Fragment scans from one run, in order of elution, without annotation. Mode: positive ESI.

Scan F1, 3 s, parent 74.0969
(56.050,57)
(57.034,13)
(57.071,17)
(74.097,100)

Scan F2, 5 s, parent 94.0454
(62.024,18)
(67.030,4)
(71.030,100)
(80.035,3)

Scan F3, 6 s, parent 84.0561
(53.003,1)
(56.050,27)
(67.030,1)
(67.055,1)
(84.056,100)

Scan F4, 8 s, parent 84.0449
(56.050,20)
(84.045,100)

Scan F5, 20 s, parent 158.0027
(54.948,8)
(60.987,4)
(70.942,10)
(74.024,2)
(78.998,31)
(84.960,2)
(88.953,4)
(97.008,100)
(106.992,28)
(111.969,17)
(125.003,91)
(129.979,6)

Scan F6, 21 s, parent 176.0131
(60.987,5)
(63.003,3)
(78.998,35)
(81.001,4)
(97.008,100)
(106.992,34)
(120.024,2)
(125.003,92)
(148.018,2)
(158.003,24)
(176.013,15)

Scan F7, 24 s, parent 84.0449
(56.050,20)
(67.030,1)
(84.045,100)

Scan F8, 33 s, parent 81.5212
(50.700,5)
(54.554,5)
(56.435,4)
(56.965,100)
(58.505,7)
(67.510,36)
(69.669,5)
(76.390,6)
(79.055,21)

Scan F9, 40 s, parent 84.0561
(56.050,26)
(67.030,1)
(84.056,100)

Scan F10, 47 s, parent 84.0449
(56.050,20)
(67.030,1)
(84.045,100)

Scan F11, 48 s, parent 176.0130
(60.987,6)
(78.998,29)
(81.001,3)
(97.008,100)
(106.992,36)
(120.024,2)
(125.003,95)
(148.019,2)
(158.003,24)
(176.013,16)

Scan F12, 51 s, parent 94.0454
(62.024,17)
(67.030,4)
(71.030,100)
(80.035,6)

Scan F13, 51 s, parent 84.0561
(56.050,24)
(67.030,1)
(67.055,1)
(84.056,100)

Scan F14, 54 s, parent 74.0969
(56.050,48)
(57.034,11)
(57.071,16)
(74.097,100)

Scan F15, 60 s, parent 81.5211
(56.965,100)
(61.059,5)
(62.900,4)
(79.055,13)

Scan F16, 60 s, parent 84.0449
(56.050,18)
(67.055,1)
(84.045,100)

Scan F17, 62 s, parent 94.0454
(62.024,22)
(67.030,5)
(71.030,100)
(80.035,3)
(82.014,2)

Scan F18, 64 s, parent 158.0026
(54.948,9)
(60.987,5)
(63.003,4)
(70.942,9)
(78.998,36)
(84.960,2)
(88.953,3)
(97.008,100)
(106.992,30)
(111.969,20)
(112.076,2)
(125.003,94)
(129.979,8)
(158.003,3)

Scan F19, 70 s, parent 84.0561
(56.050,23)
(84.056,100)

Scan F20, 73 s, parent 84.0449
(53.003,1)
(56.050,21)
(84.045,100)

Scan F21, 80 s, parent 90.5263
(56.965,100)
(70.013,4)
(79.018,12)

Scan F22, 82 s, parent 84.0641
(56.050,100)
(67.030,3)

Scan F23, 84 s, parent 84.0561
(56.050,27)
(67.030,1)
(84.056,100)

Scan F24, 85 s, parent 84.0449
(56.050,23)
(84.045,100)

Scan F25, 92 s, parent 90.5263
(56.965,100)
(70.013,5)
(79.018,9)

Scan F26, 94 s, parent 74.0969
(56.050,33)
(57.034,11)
(57.071,13)
(74.097,100)

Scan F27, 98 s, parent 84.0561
(56.050,25)
(84.056,100)

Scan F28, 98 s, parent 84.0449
(53.003,1)
(56.050,20)
(84.045,100)

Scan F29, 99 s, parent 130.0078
(60.987,8)
(78.998,20)
(84.045,2)
(88.953,6)
(97.008,100)
(102.022,3)
(107.001,3)
(120.024,15)

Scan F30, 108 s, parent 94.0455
(62.024,23)
(67.030,6)
(71.030,100)
(80.035,4)

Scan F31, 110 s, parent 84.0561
(56.050,23)
(67.030,1)
(67.055,1)
(84.056,100)

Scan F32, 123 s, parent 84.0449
(53.003,1)
(56.050,18)
(84.045,100)

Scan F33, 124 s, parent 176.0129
(60.987,7)
(62.991,2)
(63.003,2)
(78.998,32)
(81.001,4)
(97.008,100)
(106.992,35)
(120.024,3)
(125.003,93)
(130.017,2)
(148.018,2)
(158.003,22)
(176.013,13)

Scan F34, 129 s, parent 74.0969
(53.003,1)
(56.050,27)
(57.034,7)
(57.071,14)
(63.020,1)
(63.070,1)
(74.097,100)

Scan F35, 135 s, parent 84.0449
(56.050,19)
(67.055,1)
(84.045,100)

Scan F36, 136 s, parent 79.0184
(56.965,100)
(58.505,11)
(63.998,3)
(67.510,30)
(76.516,5)
(79.018,3)
(79.022,3)

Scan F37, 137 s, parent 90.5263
(56.965,100)
(70.013,6)
(79.018,10)

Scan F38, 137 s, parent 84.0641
(56.050,100)
(67.030,3)
(67.039,3)

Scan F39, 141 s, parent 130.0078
(60.987,9)
(78.998,22)
(88.953,5)
(97.008,100)
(107.001,4)
(120.024,14)
(130.008,2)

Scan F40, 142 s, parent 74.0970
(56.050,35)
(57.034,10)
(57.071,15)
(74.097,100)

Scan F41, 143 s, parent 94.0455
(62.024,19)
(67.030,8)
(71.030,100)
(80.035,4)

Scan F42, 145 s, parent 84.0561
(56.050,20)
(67.055,1)
(84.056,100)

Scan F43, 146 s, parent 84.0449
(56.050,22)
(67.030,1)
(69.975,1)
(84.045,100)

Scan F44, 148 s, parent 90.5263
(56.965,100)
(70.013,5)
(79.018,11)

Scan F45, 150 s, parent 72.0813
(53.039,1)
(55.019,4)
(55.055,35)
(57.058,12)
(72.081,100)

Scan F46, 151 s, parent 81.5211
(55.030,5)
(56.965,100)
(78.028,4)
(79.055,19)

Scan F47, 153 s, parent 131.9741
(56.965,5)
(60.987,14)
(61.011,56)
(68.050,9)
(72.045,3)
(72.938,5)
(78.998,14)
(80.993,7)
(86.061,2)
(86.097,3)
(90.904,10)
(94.037,4)
(97.008,42)
(99.004,70)
(104.009,3)
(105.045,4)
(122.019,100)
(126.998,3)

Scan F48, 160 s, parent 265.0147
(84.960,4)
(98.978,5)
(116.988,17)
(126.973,2)
(134.999,42)
(144.983,12)
(153.009,11)
(162.994,49)
(172.978,8)
(190.989,38)
(200.973,25)
(218.983,100)

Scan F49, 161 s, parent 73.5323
(51.058,100)
(55.055,19)
(56.050,19)
(58.066,47)
(67.055,4)
(68.050,7)
(70.066,15)
(71.030,6)

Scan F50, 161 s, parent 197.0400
(56.965,3)
(68.983,23)
(82.014,16)
(84.960,4)
(86.993,33)
(91.055,2)
(100.025,37)
(105.004,25)
(105.070,3)
(107.086,3)
(110.009,13)
(118.035,7)
(123.014,2)
(128.019,100)
(133.101,3)
(146.030,15)
(151.035,2)
(179.107,4)

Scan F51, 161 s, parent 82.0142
(56.965,15)
(62.024,26)
(71.030,100)
(80.035,4)
(82.014,5)

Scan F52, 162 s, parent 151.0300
(68.983,36)
(69.984,100)
(82.014,19)
(83.015,62)
(83.018,9)
(86.993,25)
(87.994,76)
(100.025,17)
(101.026,59)
(101.028,9)
(105.004,9)
(106.004,26)
(110.009,7)
(111.010,33)
(111.012,7)
(119.036,7)
(128.019,18)
(129.020,90)

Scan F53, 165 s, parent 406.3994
(56.965,8)
(84.960,100)
(102.971,10)
(130.933,10)
(132.966,5)
(158.928,39)
(176.938,48)
(186.922,6)
(194.949,11)
(204.933,21)
(214.918,9)
(216.951,15)
(222.944,4)
(232.928,64)
(234.961,12)
(250.938,25)
(346.909,4)
(362.885,5)

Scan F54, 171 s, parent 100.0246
(56.965,34)
(58.962,9)
(58.998,9)
(60.955,5)
(67.888,5)
(68.008,9)
(82.014,53)
(100.025,100)

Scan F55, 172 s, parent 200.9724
(56.965,17)
(68.983,4)
(84.960,100)
(86.993,5)
(98.978,9)
(102.971,7)
(113.986,6)
(116.989,23)
(131.997,6)
(134.999,41)
(144.983,12)
(153.009,10)
(162.994,47)
(172.978,5)
(174.007,5)
(183.008,9)
(190.989,25)
(200.973,14)

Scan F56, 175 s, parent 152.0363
(69.984,4)
(70.980,93)
(84.012,62)
(87.994,3)
(88.991,67)
(102.022,54)
(107.001,19)
(112.007,40)
(120.033,5)
(130.017,100)
(148.027,6)

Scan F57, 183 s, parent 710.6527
(122.925,87)
(206.886,100)
(290.847,20)

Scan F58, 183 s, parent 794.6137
(122.925,91)
(206.886,100)
(222.988,4)
(290.847,36)

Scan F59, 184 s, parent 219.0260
(56.965,33)
(84.960,24)
(98.976,7)
(98.978,10)
(116.988,25)
(129.051,8)
(134.999,81)
(144.983,19)
(150.007,10)
(153.009,21)
(162.994,100)
(172.978,9)
(173.040,8)
(190.989,69)
(200.973,44)
(203.143,12)
(206.968,7)
(207.029,10)

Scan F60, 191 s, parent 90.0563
(56.965,27)
(61.029,57)
(65.039,100)
(73.085,19)

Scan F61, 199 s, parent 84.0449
(56.050,24)
(67.055,1)
(84.045,100)

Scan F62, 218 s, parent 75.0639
(51.637,4)
(56.965,11)
(57.045,91)
(57.054,42)
(58.029,100)
(58.074,4)
(60.864,4)
(67.037,4)
(72.103,4)
(75.064,49)

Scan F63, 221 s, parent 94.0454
(62.024,22)
(67.030,4)
(71.030,100)
(80.035,5)

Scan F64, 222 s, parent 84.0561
(56.050,28)
(84.056,100)

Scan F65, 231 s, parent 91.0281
(56.965,100)
(65.039,17)
(68.012,6)
(72.938,10)

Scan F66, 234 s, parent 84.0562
(56.050,22)
(76.110,1)
(77.095,1)
(84.056,100)

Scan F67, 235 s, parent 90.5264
(56.965,100)
(70.013,4)
(79.018,12)

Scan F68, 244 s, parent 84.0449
(53.003,1)
(56.050,20)
(67.055,1)
(84.045,100)

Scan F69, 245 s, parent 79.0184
(56.965,100)
(58.505,8)
(61.011,4)
(63.998,12)
(67.511,27)
(79.022,16)

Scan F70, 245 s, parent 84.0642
(56.050,100)

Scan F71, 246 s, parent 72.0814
(53.039,2)
(55.018,3)
(55.055,79)
(56.050,3)
(57.058,23)
(72.081,100)

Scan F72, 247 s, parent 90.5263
(56.965,100)
(70.013,4)
(79.018,12)

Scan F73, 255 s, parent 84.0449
(56.050,22)
(67.055,1)
(84.045,100)

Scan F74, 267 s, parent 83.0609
(55.055,12)
(56.050,5)
(65.935,5)
(77.905,5)
(80.903,5)
(83.061,100)

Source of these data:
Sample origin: Arabidopsis thaliana
MS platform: Q Exactive
Setting: ambient light
Genotype: sulfotransferase 2a mutant
Treatment: wounding
Method: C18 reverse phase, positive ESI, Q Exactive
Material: leaves
Extract: methanol-water (1:1)
Time: 1 h after wounding
Title: Athaliana WT mutant 0-6h positive mode
